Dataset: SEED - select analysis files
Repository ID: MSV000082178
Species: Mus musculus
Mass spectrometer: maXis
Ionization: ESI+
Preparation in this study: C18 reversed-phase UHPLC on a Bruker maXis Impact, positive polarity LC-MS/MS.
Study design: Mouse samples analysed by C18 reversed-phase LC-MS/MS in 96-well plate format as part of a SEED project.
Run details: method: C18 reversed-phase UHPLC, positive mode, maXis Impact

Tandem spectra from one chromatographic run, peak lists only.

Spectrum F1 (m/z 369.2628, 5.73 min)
mz,int
58.963,5
135.117,3
367.243,8
369.262,100

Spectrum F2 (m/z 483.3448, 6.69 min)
mz,int
149.098,9
481.292,4
481.333,15
483.346,100

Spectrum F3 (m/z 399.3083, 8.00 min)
mz,int
337.206,11
338.208,4
397.226,6
399.308,100

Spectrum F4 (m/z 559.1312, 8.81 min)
mz,int
223.067,8
224.064,7
225.046,8
225.061,9
227.040,5
283.052,6
285.010,5
286.010,5
287.003,4
299.065,7
300.061,4
301.060,8
355.071,5
356.071,11
357.066,16
358.074,7
373.105,6
559.132,100

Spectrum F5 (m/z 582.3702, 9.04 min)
mz,int
558.018,6
559.367,10
559.864,5
582.368,100

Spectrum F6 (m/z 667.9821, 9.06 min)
mz,int
117.092,100
186.124,73
233.178,71
665.389,83

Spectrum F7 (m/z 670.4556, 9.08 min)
mz,int
117.091,3
175.134,4
389.248,4
505.329,3
621.420,3
670.457,100

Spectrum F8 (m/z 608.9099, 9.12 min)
mz,int
87.046,60
150.045,8
203.130,9
223.063,19
225.044,11
285.010,24
299.062,16
355.072,82
356.073,12
357.070,9
359.030,26
371.105,19
547.269,15
548.275,12
588.387,22
588.896,9
607.290,100
607.387,14

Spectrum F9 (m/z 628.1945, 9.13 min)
mz,int
73.049,13
223.065,60
224.065,12
225.044,24
267.000,11
281.052,17
285.011,36
286.012,9
297.083,9
299.063,48
300.063,16
341.018,9
355.071,100
356.071,35
357.069,19
359.030,21
371.102,24
429.088,11

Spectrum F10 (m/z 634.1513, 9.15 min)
mz,int
223.063,33
224.066,28
225.061,44
226.045,25
283.051,17
285.010,26
286.008,16
287.008,35
299.061,24
300.064,25
301.059,27
302.061,16
355.072,23
356.074,66
357.069,88
358.068,69
359.067,17
634.150,100

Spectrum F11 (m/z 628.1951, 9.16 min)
mz,int
73.050,10
149.046,8
223.064,55
224.065,11
225.044,22
266.999,13
281.051,15
285.011,34
286.009,8
299.063,43
300.063,11
341.018,9
355.071,100
356.072,35
357.069,20
359.028,21
360.030,8
371.100,19

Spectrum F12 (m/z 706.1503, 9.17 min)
mz,int
117.093,8
380.246,7
389.249,6
409.268,9
438.291,7
438.790,8
447.292,14
467.811,4
496.333,9
505.334,10
545.365,5
554.368,7
563.376,7
621.426,4
679.462,10
703.502,4
704.488,4
706.150,100

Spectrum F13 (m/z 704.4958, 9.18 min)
mz,int
117.091,42
175.134,42
186.126,37
233.172,43
355.084,38
389.251,40
409.776,46
429.090,35
438.288,56
447.295,100
467.309,44
496.837,48
505.337,37
525.353,35
554.373,49
621.419,50
700.985,83
701.491,36

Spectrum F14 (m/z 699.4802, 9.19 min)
mz,int
108.088,7
115.077,7
117.094,14
175.135,12
380.246,5
389.249,6
409.269,5
438.285,6
447.293,12
467.309,7
496.333,10
505.337,5
525.345,6
554.379,8
563.379,5
621.418,7
679.462,8
699.480,100

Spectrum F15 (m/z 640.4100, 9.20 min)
mz,int
87.047,9
133.087,2
311.294,2
617.415,5
617.922,4
618.408,3
637.150,2
640.409,100

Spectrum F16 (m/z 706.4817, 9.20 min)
mz,int
115.076,4
157.105,5
175.134,5
331.209,4
380.248,5
389.252,5
409.269,4
438.292,8
447.300,5
467.815,6
496.336,5
505.340,8
506.353,4
525.351,5
679.462,6
680.467,4
703.474,5
706.485,100

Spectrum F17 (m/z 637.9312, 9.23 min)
mz,int
87.046,100
145.088,16
175.134,21
203.129,21
417.252,27
589.374,17
617.405,37
617.908,22
635.146,49
635.399,19
636.157,20

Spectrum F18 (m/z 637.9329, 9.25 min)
mz,int
87.045,90
203.124,42
617.399,100
617.913,63
635.149,84

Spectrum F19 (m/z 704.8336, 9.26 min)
mz,int
87.045,57
115.078,37
117.093,54
175.132,45
331.215,48
389.252,82
429.282,55
438.290,80
447.296,63
467.312,71
496.332,51
505.339,42
525.355,65
555.380,46
563.379,55
621.421,64
679.462,100
701.481,54

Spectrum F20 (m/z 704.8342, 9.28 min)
mz,int
117.092,100
175.134,57
186.125,63
233.175,31
331.210,43
380.250,32
380.753,50
389.252,82
409.266,78
438.288,57
438.791,39
447.298,74
467.310,68
467.813,32
496.332,62
496.837,35
505.337,70
621.431,34

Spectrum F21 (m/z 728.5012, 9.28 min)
mz,int
117.094,5
175.135,4
186.130,3
706.485,4
724.808,3
725.143,5
725.495,5
725.827,6
726.144,4
728.499,100

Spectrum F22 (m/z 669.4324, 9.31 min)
mz,int
87.045,9
203.129,2
261.170,1
646.430,5
646.929,6
667.336,1
669.430,100

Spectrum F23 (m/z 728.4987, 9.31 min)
mz,int
117.091,3
186.124,3
233.174,2
331.214,2
563.374,2
706.822,2
725.158,5
725.495,6
725.827,4
726.163,4
726.478,2
728.498,100

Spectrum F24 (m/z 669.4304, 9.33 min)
mz,int
87.046,12
203.129,3
646.428,4
646.932,3
669.430,100

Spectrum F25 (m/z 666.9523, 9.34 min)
mz,int
87.045,100
284.816,19
646.425,57
646.928,48
647.435,19
664.438,21

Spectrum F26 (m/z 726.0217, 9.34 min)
mz,int
175.132,100
706.139,53

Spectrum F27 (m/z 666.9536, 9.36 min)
mz,int
87.046,100
646.426,65
646.927,44

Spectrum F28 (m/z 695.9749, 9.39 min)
mz,int
87.046,100
117.090,20
175.133,34
203.126,34
261.167,19
380.245,20
380.745,19
400.271,20
438.292,28
438.801,19
467.308,29
496.327,20
563.376,31
621.418,25
675.451,26
675.953,26
676.459,20
679.452,21

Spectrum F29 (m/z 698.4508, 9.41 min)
mz,int
87.045,9
223.064,8
225.039,3
281.053,5
285.008,3
299.064,6
351.227,3
355.070,13
356.074,2
359.032,5
371.102,4
389.250,2
429.089,3
447.293,3
505.334,3
675.452,5
675.953,6
698.452,100

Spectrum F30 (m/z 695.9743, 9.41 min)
mz,int
87.046,100
190.900,20
200.124,32
203.130,29
380.248,24
380.747,18
409.775,21
447.289,21
475.294,18
496.324,18
505.335,26
525.350,24
525.858,20
621.413,28
649.413,18
675.452,67
675.953,70
679.461,20

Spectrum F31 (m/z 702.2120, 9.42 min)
mz,int
223.065,23
225.044,7
285.010,13
299.061,17
300.063,9
355.070,44
356.070,16
357.070,11
359.028,16
371.101,11
409.270,9
429.089,10
438.291,7
698.451,32
698.953,100
699.456,57
699.959,26
700.456,9

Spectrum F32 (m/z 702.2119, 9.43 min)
mz,int
223.064,25
225.046,13
299.062,20
300.061,8
355.070,53
356.071,17
357.067,10
359.028,16
371.104,16
409.269,10
429.092,9
438.288,10
447.292,8
467.310,10
698.452,54
698.953,100
699.457,53
699.961,27

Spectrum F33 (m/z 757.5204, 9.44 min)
mz,int
117.093,2
175.134,3
389.248,2
505.330,2
706.477,2
755.862,2
757.521,100

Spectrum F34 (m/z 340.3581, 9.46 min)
mz,int
88.077,14
340.357,100

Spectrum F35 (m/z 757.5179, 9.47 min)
mz,int
117.091,5
175.134,4
186.124,3
505.331,2
727.457,2
755.186,3
757.519,100

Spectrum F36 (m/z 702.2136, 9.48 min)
mz,int
117.092,24
223.065,27
285.011,17
355.069,42
356.070,16
359.029,15
409.268,11
429.092,10
438.287,12
467.306,18
496.329,12
505.339,11
525.350,11
675.949,10
698.457,33
698.955,100
699.458,62
699.961,20

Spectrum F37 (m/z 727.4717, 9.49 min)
mz,int
87.045,10
200.123,2
203.129,3
258.175,2
389.253,2
496.834,3
649.421,2
704.469,2
704.987,2
705.478,2
724.814,9
725.150,14
725.491,22
725.834,31
727.472,100

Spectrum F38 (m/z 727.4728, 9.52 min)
mz,int
87.045,10
117.091,1
200.121,2
203.129,3
409.271,1
417.241,2
704.470,4
704.976,3
706.491,2
706.826,1
707.461,1
724.744,2
724.812,5
725.146,10
725.497,25
725.756,2
725.833,26
727.474,100

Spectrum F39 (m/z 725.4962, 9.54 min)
mz,int
87.046,30
117.092,8
145.087,6
175.135,8
203.129,11
313.192,6
409.272,8
447.299,6
467.309,9
496.325,7
496.832,6
505.331,7
621.419,5
680.457,8
704.472,19
704.976,8
707.452,5
725.496,100

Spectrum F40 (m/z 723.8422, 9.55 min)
mz,int
87.045,100
115.076,29
117.092,26
200.122,18
203.130,42
380.247,37
409.265,21
467.301,22
496.322,20
496.839,21
505.333,19
563.386,16
621.420,23
704.474,34
704.971,17
722.188,20

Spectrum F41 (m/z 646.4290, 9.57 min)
mz,int
157.124,7
479.254,6
623.425,9
623.927,8
646.429,100

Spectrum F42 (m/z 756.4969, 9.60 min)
mz,int
87.045,10
203.128,2
261.177,2
284.817,2
359.211,1
733.483,2
733.994,2
754.515,2
756.494,100

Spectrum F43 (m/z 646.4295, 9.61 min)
mz,int
479.249,5
623.432,6
646.427,100

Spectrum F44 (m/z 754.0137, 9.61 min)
mz,int
87.046,100
200.124,59
203.130,66
341.191,17
417.252,26
707.450,18
733.477,20
751.480,21

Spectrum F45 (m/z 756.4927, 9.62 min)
mz,int
87.045,9
145.086,2
200.123,1
203.132,2
261.169,2
284.812,1
733.492,4
733.992,3
734.487,1
734.999,1
756.495,100

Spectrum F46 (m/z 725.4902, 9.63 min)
mz,int
87.044,5
117.090,5
175.133,7
229.142,3
233.175,5
371.249,4
380.247,5
389.256,8
409.265,7
409.775,7
438.284,5
447.297,7
467.811,5
496.342,7
496.840,4
505.337,4
525.356,4
725.498,100

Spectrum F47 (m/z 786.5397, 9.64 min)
mz,int
117.093,6
186.124,3
563.372,3
756.492,5
783.187,3
783.538,8
783.872,14
784.214,4
786.540,100

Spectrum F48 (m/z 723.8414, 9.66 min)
mz,int
87.046,74
117.092,73
157.105,44
351.230,36
380.243,42
389.249,43
409.268,83
409.771,57
438.297,52
438.793,83
447.293,100
467.311,86
467.812,43
496.330,56
496.834,46
505.343,69
525.850,59
563.375,48

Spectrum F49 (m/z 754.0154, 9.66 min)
mz,int
87.046,100
200.123,22
203.127,28
319.208,22

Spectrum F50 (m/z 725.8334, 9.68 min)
mz,int
87.046,4
117.091,6
175.133,3
351.227,4
380.251,6
389.254,5
409.265,8
438.290,9
438.798,4
447.295,5
467.309,4
496.332,6
505.330,5
525.354,5
563.374,3
621.424,5
680.460,3
725.833,100

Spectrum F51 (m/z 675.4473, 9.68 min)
mz,int
157.122,6
653.440,3
675.449,100

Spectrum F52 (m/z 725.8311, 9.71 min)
mz,int
87.042,3
117.092,3
186.125,3
380.252,3
389.246,3
409.264,5
409.770,3
438.290,6
438.789,3
447.296,5
467.310,8
496.331,5
505.341,4
525.355,4
563.377,3
621.417,4
679.457,5
725.833,100

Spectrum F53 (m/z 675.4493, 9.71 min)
mz,int
157.125,5
362.833,5
652.444,7
652.956,4
675.448,100

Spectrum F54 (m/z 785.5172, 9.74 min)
mz,int
87.045,5
145.087,1
158.964,1
200.123,1
203.129,4
261.174,1
417.250,1
725.822,1
726.163,1
762.508,3
763.026,4
782.185,4
783.179,5
783.532,4
783.873,5
785.515,100

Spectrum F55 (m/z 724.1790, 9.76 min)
mz,int
117.092,75
175.135,44
186.126,66
380.249,60
389.254,73
409.268,80
438.289,100
438.788,79
447.289,78
467.307,81
467.821,43
496.331,78
505.336,43
525.353,54
525.850,48
554.371,58
563.379,57
679.464,94

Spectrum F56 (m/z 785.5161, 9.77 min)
mz,int
87.045,9
203.130,2
261.173,2
319.219,1
341.196,2
417.246,1
725.857,2
726.166,2
726.500,1
762.512,2
763.006,1
764.014,1
782.186,2
782.843,1
783.186,5
783.535,5
783.880,5
785.516,100

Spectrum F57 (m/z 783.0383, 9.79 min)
mz,int
87.047,100
117.091,37
145.084,19
200.120,19
226.952,20
233.177,18
417.248,26
573.361,18
591.371,17
725.493,41
725.778,17
725.832,36
726.170,48
762.514,17
781.176,40

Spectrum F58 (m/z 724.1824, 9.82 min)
mz,int
117.092,39
175.133,59
371.241,42
380.249,42
389.256,79
409.266,52
409.772,43
438.289,75
438.788,53
447.292,100
467.310,66
496.331,46
505.333,72
525.354,64
554.361,49
563.370,49
621.419,46
679.462,39

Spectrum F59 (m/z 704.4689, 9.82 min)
mz,int
99.081,6
157.122,8
158.965,6
226.949,11
704.469,100

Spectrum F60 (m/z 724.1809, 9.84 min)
mz,int
87.047,46
117.091,30
175.136,55
233.176,50
371.242,32
389.254,38
409.270,75
438.292,100
447.295,51
467.311,94
467.813,29
496.336,83
505.339,45
525.354,50
563.376,54
621.424,58
679.463,58
720.497,30

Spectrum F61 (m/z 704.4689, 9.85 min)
mz,int
157.123,7
226.952,9
701.535,4
704.468,100

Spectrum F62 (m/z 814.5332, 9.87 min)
mz,int
87.045,14
117.091,3
145.087,2
157.122,3
200.121,5
203.129,5
229.144,3
341.199,2
707.458,2
792.038,2
792.547,2
812.056,4
814.536,100

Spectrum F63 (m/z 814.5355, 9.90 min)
mz,int
87.046,6
145.087,2
200.123,3
203.128,3
226.953,2
261.172,2
341.195,2
417.247,2
791.531,3
812.045,2
812.571,2
814.535,100

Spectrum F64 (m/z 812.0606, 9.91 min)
mz,int
87.045,100
117.092,38
145.088,45
200.121,41
203.129,50
229.144,28

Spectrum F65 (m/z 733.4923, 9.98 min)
mz,int
158.965,7
226.953,18
731.485,5
733.490,100

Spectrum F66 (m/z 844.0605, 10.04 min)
mz,int
87.046,16
117.091,5
158.967,4
200.954,2
203.126,6
841.219,4
841.587,11
841.918,13
842.242,13
844.057,100

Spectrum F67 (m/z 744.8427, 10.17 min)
mz,int
203.131,4
204.132,5
226.959,6
371.254,5
380.246,6
389.255,7
438.286,12
438.796,4
467.311,7
496.325,7
505.339,6
525.856,5
621.412,6
641.934,4
725.501,11
725.832,9
738.497,5
744.843,100

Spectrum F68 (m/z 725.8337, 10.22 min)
mz,int
99.083,4
117.093,8
157.123,5
158.963,5
175.133,7
216.926,4
226.953,8
409.771,4
438.290,8
438.799,5
467.307,6
496.326,8
496.835,4
525.348,5
583.379,3
621.420,6
679.464,6
725.835,100

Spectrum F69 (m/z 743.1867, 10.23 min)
mz,int
87.045,77
117.093,60
273.183,65
380.256,66
389.244,63
409.264,73
438.286,100
447.294,77
467.810,72
496.331,63
505.333,70
525.857,66
554.373,70
563.380,59
583.402,62
621.426,76
737.503,65
741.493,86

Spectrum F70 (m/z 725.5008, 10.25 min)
mz,int
117.092,5
157.102,4
216.924,6
226.954,10
331.212,5
409.769,4
438.286,11
447.275,5
467.807,4
480.825,4
496.836,4
505.333,5
525.342,4
563.375,5
583.405,6
621.420,7
679.450,4
725.497,100

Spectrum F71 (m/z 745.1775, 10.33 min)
mz,int
117.091,4
331.206,3
351.223,4
380.250,4
389.251,3
409.265,5
438.288,7
447.292,6
467.312,6
467.815,3
496.830,4
525.350,8
554.374,3
554.879,3
679.456,4
737.503,5
738.502,3
745.180,100

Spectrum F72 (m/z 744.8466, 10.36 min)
mz,int
117.093,5
158.965,4
175.133,4
380.245,4
389.251,4
409.267,9
438.289,12
447.288,5
467.310,8
496.330,9
505.331,5
525.353,6
554.877,4
563.381,5
621.420,6
679.469,6
737.495,6
744.846,100

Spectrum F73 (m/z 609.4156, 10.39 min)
mz,int
158.967,7
184.889,3
226.952,3
344.813,5
362.827,6
389.255,4
505.332,4
609.413,100

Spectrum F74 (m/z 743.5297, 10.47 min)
mz,int
117.091,53
175.133,44
380.246,38
389.253,55
409.268,38
438.290,45
438.791,34
447.295,45
467.313,100
467.813,37
496.334,41
496.830,41
505.332,44
525.350,45
563.377,36
621.421,40
679.463,55
737.502,47
